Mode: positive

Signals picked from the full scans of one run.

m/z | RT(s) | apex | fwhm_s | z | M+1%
647.596 | 1047 | 1.1e2 | 3 | - | -
733.518 | 1047 | 9.7e1 | 5 | - | -
710.609 | 1047 | 9.2e1 | 5 | - | -
704.673 | 1047 | 8.6e1 | 42 | - | -
644.468 | 1047 | 7.0e1 | 5 | - | -
500.499 | 1047 | 4.0e1 | 6 | - | -
530.443 | 1048 | 1.4e2 | 12 | - | -
771.450 | 1048 | 1.4e2 | 3 | - | -
585.485 | 1048 | 1.2e2 | 10 | - | -
689.512 | 1048 | 9.8e1 | 5 | 1 | 61
833.219 | 1048 | 6.9e1 | 16 | - | -
768.664 | 1048 | 5.1e1 | 5 | - | -
603.532 | 1048 | 1.4e2 | 21 | - | -
688.651 | 1048 | 1.1e2 | 9 | 1 | 45
481.432 | 1048 | 1.1e2 | 8 | - | -
527.412 | 1048 | 9.6e1 | 8 | - | -
617.557 | 1048 | 8.9e1 | 2 | - | -
675.624 | 1048 | 6.7e1 | 3 | - | -
660.468 | 1048 | 5.3e1 | 6 | - | -
691.489 | 1048 | 4.6e1 | 5 | - | -
612.513 | 1049 | 1.4e2 | 9 | - | -
461.372 | 1049 | 1.1e2 | 8 | - | -
553.535 | 1049 | 9.7e1 | 3 | - | -
746.550 | 1049 | 9.6e1 | 3 | - | -
498.491 | 1049 | 9.4e1 | 14 | - | -
659.502 | 1049 | 8.9e1 | 5 | - | -
469.435 | 1049 | 7.6e1 | 6 | - | -
455.412 | 1049 | 7.5e1 | 6 | - | -
751.506 | 1049 | 6.6e1 | 9 | - | -
528.535 | 1049 | 4.0e1 | 2 | - | -
609.589 | 1049 | 1.3e2 | 4 | - | -
463.388 | 1049 | 1.2e2 | 31 | - | -
643.542 | 1049 | 1.1e2 | 9 | - | -
658.606 | 1049 | 1.1e2 | 3 | 1 | 63
474.388 | 1049 | 8.2e1 | 7 | - | -
570.572 | 1049 | 6.4e1 | 4 | - | -
444.341 | 1049 | 5.3e1 | 5 | - | -
458.351 | 1049 | 4.5e1 | 4 | - | -
698.589 | 1050 | 1.4e2 | 16 | - | -
518.448 | 1050 | 1.4e2 | 7 | - | -
621.594 | 1050 | 1.3e2 | 5 | - | -
672.610 | 1050 | 1.1e2 | 4 | - | -
313.231 | 1050 | 7.6e1 | 24 | - | -
291.245 | 1050 | 4.7e1 | 3 | - | -
670.578 | 1050 | 1.4e2 | 6 | - | -
558.475 | 1050 | 1.4e2 | 32 | - | -
654.556 | 1050 | 1.3e2 | 4 | - | -
467.417 | 1050 | 1.0e2 | 3 | - | -
746.542 | 1050 | 8.0e1 | 6 | - | -
834.212 | 1050 | 6.6e1 | 24 | - | -
663.435 | 1050 | 5.6e1 | 6 | - | -
331.201 | 1050 | 3.3e1 | 3 | - | -
462.389 | 1051 | 9.9e1 | 10 | - | -
499.382 | 1051 | 9.5e1 | 11 | - | -
568.457 | 1051 | 8.9e1 | 11 | - | -
726.629 | 1051 | 8.1e1 | 11 | - | -
706.682 | 1051 | 8.0e1 | 6 | - | -
423.351 | 1051 | 7.4e1 | 6 | - | -
555.542 | 1051 | 7.0e1 | 4 | - | -
354.288 | 1051 | 6.2e1 | 6 | - | -
659.619 | 1051 | 6.1e1 | 5 | - | -
612.617 | 1051 | 5.6e1 | 8 | - | -
985.590 | 1051 | 4.2e1 | 2 | - | -
589.522 | 1051 | 1.2e2 | 9 | - | -
525.499 | 1051 | 1.2e2 | 5 | - | -
474.383 | 1051 | 8.2e1 | 10 | - | -
625.625 | 1051 | 7.8e1 | 6 | - | -
786.619 | 1051 | 5.8e1 | 8 | - | -
658.496 | 1052 | 1.4e2 | 13 | - | -
519.444 | 1052 | 1.4e2 | 9 | - | -
459.341 | 1052 | 1.1e2 | 5 | - | -
668.592 | 1052 | 1.1e2 | 4 | - | -
742.629 | 1052 | 9.7e1 | 4 | - | -
686.631 | 1052 | 8.9e1 | 5 | - | -
397.334 | 1052 | 8.4e1 | 12 | - | -
554.433 | 1052 | 7.9e1 | 5 | - | -
577.392 | 1052 | 5.5e1 | 5 | - | -
598.506 | 1052 | 1.3e2 | 15 | - | -
682.590 | 1052 | 1.1e2 | 6 | - | -
514.414 | 1052 | 1.0e2 | 6 | - | -
649.628 | 1052 | 9.6e1 | 5 | - | -
447.360 | 1052 | 8.6e1 | 5 | - | -
575.408 | 1052 | 7.7e1 | 7 | - | -
644.475 | 1052 | 6.6e1 | 5 | - | -
691.659 | 1052 | 6.0e1 | 9 | - | -
195.120 | 1052 | 3.9e1 | 5 | - | -
424.359 | 1053 | 1.3e2 | 6 | - | -
465.402 | 1053 | 1.2e2 | 37 | - | -
692.668 | 1053 | 9.6e1 | 7 | - | -
617.553 | 1053 | 9.5e1 | 5 | - | -
672.495 | 1053 | 7.2e1 | 7 | - | -
395.326 | 1053 | 7.0e1 | 4 | - | -
431.327 | 1053 | 6.8e1 | 7 | - | -
471.356 | 1053 | 6.7e1 | 10 | - | -
681.579 | 1053 | 6.1e1 | 4 | - | -
430.325 | 1053 | 5.4e1 | 6 | - | -
514.522 | 1053 | 5.3e1 | 7 | - | -
352.296 | 1053 | 5.2e1 | 7 | - | -
392.306 | 1053 | 4.8e1 | 4 | - | -
609.579 | 1053 | 1.4e2 | 4 | - | -
496.467 | 1053 | 1.4e2 | 5 | - | -
674.626 | 1053 | 1.3e2 | 4 | - | -
638.623 | 1053 | 1.3e2 | 8 | - | -
585.484 | 1053 | 1.3e2 | 5 | - | -
702.516 | 1053 | 1.1e2 | 14 | - | -
627.523 | 1053 | 1.1e2 | 14 | - | -
459.336 | 1053 | 1.0e2 | 6 | - | -
732.545 | 1053 | 7.2e1 | 4 | - | -
543.429 | 1054 | 1.1e2 | 6 | - | -
497.468 | 1054 | 9.1e1 | 9 | - | -
486.383 | 1054 | 7.7e1 | 7 | - | -
617.457 | 1054 | 7.6e1 | 4 | - | -
470.453 | 1054 | 6.1e1 | 5 | - | -
383.323 | 1054 | 5.8e1 | 13 | - | -
398.361 | 1054 | 5.6e1 | 13 | - | -
821.552 | 1054 | 3.9e1 | 6 | - | -
558.471 | 1054 | 1.4e2 | 10 | - | -
521.457 | 1054 | 1.4e2 | 4 | - | -
720.688 | 1054 | 7.4e1 | 5 | - | -
431.319 | 1054 | 6.6e1 | 5 | - | -
368.303 | 1054 | 5.4e1 | 9 | - | -
478.418 | 1055 | 1.4e2 | 4 | - | -
511.480 | 1055 | 1.1e2 | 16 | - | -
655.548 | 1055 | 9.9e1 | 7 | - | -
425.365 | 1055 | 9.3e1 | 11 | - | -
616.451 | 1055 | 7.5e1 | 9 | - | -
420.342 | 1055 | 7.4e1 | 5 | - | -
102.089 | 1055 | 7.1e1 | 7 | - | -
426.398 | 1055 | 6.7e1 | 4 | - | -
338.338 | 1055 | 4.9e1 | 5 | - | -
570.586 | 1055 | 4.3e1 | 7 | - | -
448.382 | 1055 | 7.6e1 | 5 | - | -
687.618 | 1055 | 7.4e1 | 3 | - | -
724.626 | 1055 | 7.2e1 | 8 | - | -
645.482 | 1055 | 6.9e1 | 7 | - | -
523.844 | 1055 | 5.1e1 | 12 | - | -
482.821 | 1055 | 4.4e1 | 3 | - | -
672.607 | 1056 | 1.1e2 | 6 | - | -
447.353 | 1056 | 7.7e1 | 2 | - | -
747.552 | 1056 | 7.1e1 | 7 | - | -
751.502 | 1056 | 7.1e1 | 8 | - | -
717.553 | 1056 | 6.5e1 | 3 | - | -
720.696 | 1056 | 5.1e1 | 6 | - | -
906.219 | 1056 | 4.2e1 | 6 | - | -
558.466 | 1056 | 1.3e2 | 9 | - | -
611.613 | 1056 | 6.4e1 | 4 | - | -
584.590 | 1056 | 5.3e1 | 4 | - | -
355.279 | 1056 | 4.2e1 | 4 | - | -
489.336 | 1057 | 1.4e2 | 5 | - | -
781.165 | 1057 | 1.1e2 | 4 | - | -
313.231 | 1057 | 1.0e2 | 17 | - | -
371.278 | 1057 | 1.0e2 | 4 | - | -
663.450 | 1057 | 8.9e1 | 6 | - | -
597.591 | 1057 | 8.6e1 | 7 | - | -
619.434 | 1057 | 8.2e1 | 13 | - | -
595.480 | 1057 | 8.0e1 | 4 | - | -
779.202 | 1057 | 7.6e1 | 2 | - | -
689.515 | 1057 | 7.5e1 | 9 | - | -
102.091 | 1057 | 6.5e1 | 8 | - | -
145.988 | 1057 | 5.8e1 | 4 | - | -
444.333 | 1057 | 5.8e1 | 6 | - | -
359.233 | 1057 | 5.8e1 | 9 | - | -
725.605 | 1057 | 5.6e1 | 7 | - | -
229.138 | 1057 | 5.2e1 | 18 | - | -
331.205 | 1057 | 3.6e1 | 4 | - | -
415.295 | 1057 | 1.2e2 | 13 | - | -
443.325 | 1057 | 1.1e2 | 17 | - | -
533.348 | 1057 | 9.4e1 | 12 | - | -
617.564 | 1057 | 9.3e1 | 8 | - | -
790.216 | 1057 | 8.7e1 | 3 | - | -
547.363 | 1057 | 7.8e1 | 11 | - | -
730.668 | 1057 | 6.5e1 | 4 | - | -
745.554 | 1057 | 6.1e1 | 9 | - | -
792.224 | 1057 | 5.4e1 | 4 | - | -
795.520 | 1057 | 5.0e1 | 7 | - | -
488.391 | 1058 | 1.0e2 | 6 | - | -
313.228 | 1058 | 9.6e1 | 6 | - | -
533.464 | 1058 | 9.3e1 | 2 | - | -
639.631 | 1058 | 6.8e1 | 5 | - | -
577.366 | 1058 | 6.7e1 | 5 | - | -
616.558 | 1058 | 1.4e2 | 3 | - | -
459.332 | 1058 | 1.3e2 | 6 | - | -
217.103 | 1058 | 1.2e2 | 24 | - | -
553.533 | 1058 | 1.2e2 | 7 | - | -
501.399 | 1058 | 8.9e1 | 7 | - | -
668.585 | 1059 | 1.2e2 | 3 | - | -
533.357 | 1059 | 1.2e2 | 6 | - | -
678.651 | 1059 | 1.1e2 | 7 | - | -
498.485 | 1059 | 1.1e2 | 8 | - | -
702.654 | 1059 | 9.0e1 | 5 | - | -
569.457 | 1059 | 8.7e1 | 6 | - | -
556.562 | 1059 | 4.9e1 | 2 | - | -
705.678 | 1059 | 4.6e1 | 2 | - | -
656.567 | 1059 | 1.4e2 | 6 | - | -
654.571 | 1059 | 1.3e2 | 6 | - | -
637.619 | 1059 | 9.8e1 | 5 | - | -
449.367 | 1059 | 8.6e1 | 5 | - | -
672.506 | 1059 | 6.5e1 | 7 | - | -
554.433 | 1059 | 5.5e1 | 4 | - | -
331.198 | 1059 | 4.8e1 | 4 | - | -
545.458 | 1060 | 1.2e2 | 21 | - | -
596.493 | 1060 | 1.1e2 | 6 | - | -
661.482 | 1060 | 8.6e1 | 11 | - | -
598.603 | 1060 | 6.4e1 | 6 | - | -
427.381 | 1060 | 4.9e1 | 7 | - | -
499.494 | 1060 | 4.8e1 | 5 | - | -
526.518 | 1060 | 1.4e2 | 11 | - | -
273.163 | 1060 | 1.3e2 | 28 | - | -
479.418 | 1060 | 1.2e2 | 23 | - | -
544.461 | 1060 | 1.2e2 | 17 | - | -
612.518 | 1060 | 1.2e2 | 8 | - | -
429.306 | 1060 | 1.0e2 | 3 | - | -
726.619 | 1060 | 9.6e1 | 6 | - | -
431.325 | 1060 | 9.2e1 | 8 | - | -
692.677 | 1060 | 7.9e1 | 10 | - | -
460.360 | 1060 | 7.7e1 | 8 | - | -
484.479 | 1060 | 7.5e1 | 16 | - | -
456.441 | 1060 | 6.1e1 | 7 | - | -
412.371 | 1060 | 5.9e1 | 11 | - | -
689.645 | 1060 | 5.7e1 | 7 | - | -
763.507 | 1060 | 5.7e1 | 6 | - | -
744.704 | 1060 | 4.1e1 | 7 | - | -
676.483 | 1060 | 3.9e1 | 5 | - | -
584.477 | 1061 | 1.4e2 | 11 | - | -
619.565 | 1061 | 1.4e2 | 5 | - | -
473.359 | 1061 | 1.3e2 | 8 | - | -
450.390 | 1061 | 1.2e2 | 19 | - | -
682.604 | 1061 | 1.0e2 | 10 | - | -
587.507 | 1061 | 9.5e1 | 4 | - | -
421.336 | 1061 | 9.0e1 | 5 | - | -
669.552 | 1061 | 8.8e1 | 9 | - | -
716.671 | 1061 | 7.6e1 | 19 | - | -
675.631 | 1061 | 7.6e1 | 9 | - | -
570.573 | 1061 | 7.4e1 | 4 | - | -
528.532 | 1061 | 4.9e1 | 8 | - | -
685.188 | 1061 | 4.1e1 | 7 | - | -
652.637 | 1061 | 1.2e2 | 7 | - | -
631.565 | 1061 | 1.1e2 | 5 | - | -
595.470 | 1061 | 9.4e1 | 4 | - | -
411.351 | 1061 | 9.3e1 | 24 | - | -
541.431 | 1061 | 8.5e1 | 9 | - | -
617.456 | 1061 | 7.0e1 | 4 | - | -
432.340 | 1061 | 5.9e1 | 14 | - | -
358.251 | 1061 | 5.2e1 | 4 | - | -
403.288 | 1061 | 5.2e1 | 8 | - | -
734.695 | 1061 | 4.6e1 | 4 | - | -
676.637 | 1062 | 1.4e2 | 14 | - | -
533.457 | 1062 | 1.3e2 | 6 | - | -
663.637 | 1062 | 7.7e1 | 6 | - | -
675.487 | 1062 | 6.3e1 | 5 | - | -
759.578 | 1062 | 5.8e1 | 3 | - | -
406.326 | 1062 | 5.4e1 | 9 | - | -
587.351 | 1062 | 5.3e1 | 4 | - | -
489.399 | 1062 | 1.3e2 | 18 | - | -
575.507 | 1062 | 1.3e2 | 7 | - | -
419.322 | 1062 | 1.3e2 | 19 | - | -
544.459 | 1062 | 1.3e2 | 7 | - | -
476.403 | 1062 | 1.2e2 | 30 | - | -
559.470 | 1062 | 1.2e2 | 10 | - | -
732.563 | 1062 | 8.9e1 | 6 | - | -
718.692 | 1062 | 6.5e1 | 12 | - | -
472.368 | 1062 | 5.7e1 | 6 | - | -
458.355 | 1062 | 4.6e1 | 4 | - | -
843.654 | 1062 | 4.4e1 | 6 | - | -
451.386 | 1063 | 1.3e2 | 9 | - | -
587.499 | 1063 | 1.2e2 | 4 | - | -
599.500 | 1063 | 1.2e2 | 5 | - | -
678.662 | 1063 | 1.1e2 | 5 | - | -
436.378 | 1063 | 9.6e1 | 45 | - | -
675.622 | 1063 | 9.2e1 | 5 | - | -
405.310 | 1063 | 6.7e1 | 13 | - | -
460.365 | 1063 | 6.7e1 | 5 | - | -
457.338 | 1063 | 6.5e1 | 12 | - | -
412.377 | 1063 | 6.1e1 | 5 | - | -
688.521 | 1063 | 5.9e1 | 6 | - | -
542.553 | 1063 | 4.5e1 | 7 | - | -
478.418 | 1063 | 1.4e2 | 7 | - | -
526.515 | 1063 | 1.4e2 | 5 | - | -
553.524 | 1063 | 1.4e2 | 3 | - | -
676.648 | 1063 | 1.4e2 | 6 | - | -
467.414 | 1063 | 1.2e2 | 14 | - | -
462.387 | 1063 | 1.1e2 | 12 | - | -
481.430 | 1063 | 1.1e2 | 6 | - | -
439.384 | 1063 | 1.0e2 | 7 | - | -
459.341 | 1063 | 1.0e2 | 7 | - | -
501.394 | 1063 | 9.6e1 | 7 | - | -
435.356 | 1063 | 9.6e1 | 12 | - | -
631.575 | 1063 | 9.4e1 | 5 | - | -
583.468 | 1063 | 9.2e1 | 5 | - | -
431.319 | 1063 | 9.1e1 | 5 | - | -
379.300 | 1063 | 8.0e1 | 9 | - | -
644.473 | 1063 | 7.7e1 | 4 | - | -
673.620 | 1063 | 7.3e1 | 5 | - | -
672.492 | 1063 | 6.2e1 | 4 | - | -
556.564 | 1063 | 5.1e1 | 5 | - | -
358.258 | 1063 | 5.1e1 | 4 | - | -
611.177 | 1063 | 4.9e1 | 10 | - | -
530.443 | 1064 | 1.4e2 | 15 | - | -
509.466 | 1064 | 1.4e2 | 7 | - | -
567.546 | 1064 | 1.4e2 | 15 | - | -
475.384 | 1064 | 1.3e2 | 57 | - | -
585.471 | 1064 | 1.3e2 | 4 | - | -
686.617 | 1064 | 1.3e2 | 4 | - | -
658.606 | 1064 | 1.2e2 | 7 | - | -
641.534 | 1064 | 1.1e2 | 6 | - | -
409.343 | 1064 | 1.0e2 | 14 | - | -
682.592 | 1064 | 9.5e1 | 7 | - | -
380.324 | 1064 | 9.2e1 | 8 | - | -
701.549 | 1064 | 9.2e1 | 4 | - | -
395.331 | 1064 | 8.3e1 | 26 | - | -
420.336 | 1064 | 7.7e1 | 8 | - | -
391.282 | 1064 | 7.5e1 | 17 | - | -
612.624 | 1064 | 5.5e1 | 7 | - | -
398.351 | 1064 | 5.3e1 | 5 | - | -
653.647 | 1064 | 4.7e1 | 2 | - | -
907.230 | 1064 | 4.5e1 | 3 | - | -
517.423 | 1064 | 1.3e2 | 5 | - | -
638.633 | 1064 | 1.3e2 | 8 | - | -
525.496 | 1064 | 1.2e2 | 10 | - | -
453.399 | 1064 | 1.2e2 | 37 | - | -
712.606 | 1064 | 1.1e2 | 18 | - | -
421.340 | 1064 | 1.1e2 | 19 | - | -
555.441 | 1064 | 1.1e2 | 16 | - | -
488.392 | 1064 | 9.6e1 | 5 | - | -
515.409 | 1064 | 9.3e1 | 3 | - | -
722.557 | 1064 | 9.1e1 | 4 | - | -
733.542 | 1064 | 7.7e1 | 6 | - | -
381.321 | 1064 | 5.5e1 | 11 | - | -
490.417 | 1065 | 1.4e2 | 7 | - | -
599.492 | 1065 | 1.3e2 | 5 | - | -
672.604 | 1065 | 1.2e2 | 4 | - | -
688.640 | 1065 | 1.1e2 | 14 | - | -
527.416 | 1065 | 1.1e2 | 12 | - | -
449.372 | 1065 | 1.1e2 | 8 | - | -
649.619 | 1065 | 1.1e2 | 5 | - | -
433.339 | 1065 | 1.0e2 | 17 | - | -
617.448 | 1065 | 7.0e1 | 6 | - | -
719.525 | 1065 | 6.9e1 | 5 | - | -
523.834 | 1065 | 5.5e1 | 5 | - | -
383.321 | 1065 | 5.3e1 | 9 | - | -
513.506 | 1065 | 5.2e1 | 8 | - | -
773.591 | 1065 | 5.1e1 | 5 | - | -
354.283 | 1065 | 5.0e1 | 7 | - | -
430.320 | 1065 | 4.6e1 | 7 | - | -
503.408 | 1065 | 1.4e2 | 10 | - | -
543.433 | 1065 | 1.3e2 | 8 | - | -
598.504 | 1065 | 1.3e2 | 8 | - | -
464.403 | 1065 | 1.3e2 | 8 | - | -
671.562 | 1065 | 1.2e2 | 5 | - | -
626.529 | 1065 | 1.2e2 | 7 | - | -
595.579 | 1065 | 1.2e2 | 15 | - | -
654.569 | 1065 | 1.1e2 | 5 | - | -
597.479 | 1065 | 1.1e2 | 5 | - | -
397.338 | 1065 | 9.7e1 | 14 | - | -
437.374 | 1065 | 9.5e1 | 13 | - | -
727.617 | 1065 | 8.1e1 | 4 | - | -
713.588 | 1065 | 7.8e1 | 5 | - | -
569.560 | 1065 | 7.4e1 | 6 | - | -
555.550 | 1065 | 6.8e1 | 7 | - | -
732.693 | 1065 | 5.8e1 | 4 | - | -
532.344 | 1065 | 5.6e1 | 14 | - | -
291.249 | 1065 | 5.5e1 | 3 | - | -
539.512 | 1066 | 1.4e2 | 11 | - | -
477.401 | 1066 | 1.4e2 | 47 | - | -
640.542 | 1066 | 1.3e2 | 3 | - | -
702.528 | 1066 | 1.1e2 | 8 | - | -
502.410 | 1066 | 1.1e2 | 4 | - | -
596.483 | 1066 | 1.1e2 | 7 | - | -
423.350 | 1066 | 1.0e2 | 13 | - | -
703.532 | 1066 | 1.0e2 | 7 | - | -
690.655 | 1066 | 9.8e1 | 3 | - | -
411.353 | 1066 | 9.7e1 | 4 | - | -
470.452 | 1066 | 8.8e1 | 11 | - | -
368.302 | 1066 | 8.1e1 | 4 | - | -
417.305 | 1066 | 6.7e1 | 4 | - | -
511.381 | 1066 | 6.4e1 | 12 | - | -
426.389 | 1066 | 6.0e1 | 3 | - | -
456.438 | 1066 | 5.0e1 | 3 | - | -
647.482 | 1066 | 4.7e1 | 5 | - | -
487.373 | 1067 | 1.3e2 | 8 | - | -
558.477 | 1067 | 1.2e2 | 5 | - | -
553.535 | 1067 | 1.2e2 | 3 | - | -
461.369 | 1067 | 1.1e2 | 15 | - | -
685.569 | 1067 | 1.0e2 | 4 | - | -
455.349 | 1067 | 8.4e1 | 5 | - | -
448.373 | 1067 | 8.3e1 | 11 | - | -
583.577 | 1067 | 6.1e1 | 4 | - | -
215.124 | 1067 | 5.9e1 | 4 | - | -
442.418 | 1067 | 5.6e1 | 13 | - | -
728.680 | 1067 | 5.2e1 | 5 | - | -
581.564 | 1067 | 1.2e2 | 5 | - | -
635.598 | 1067 | 1.2e2 | 11 | - | -
540.424 | 1067 | 9.8e1 | 10 | - | -
515.417 | 1067 | 9.8e1 | 3 | - | -
766.660 | 1067 | 4.8e1 | 4 | - | -
647.599 | 1068 | 9.7e1 | 2 | - | -
434.358 | 1068 | 7.0e1 | 12 | - | -
746.549 | 1068 | 1.2e2 | 13 | - | -
637.620 | 1068 | 1.2e2 | 5 | - | -
508.815 | 1069 | 1.3e2 | 2 | - | -
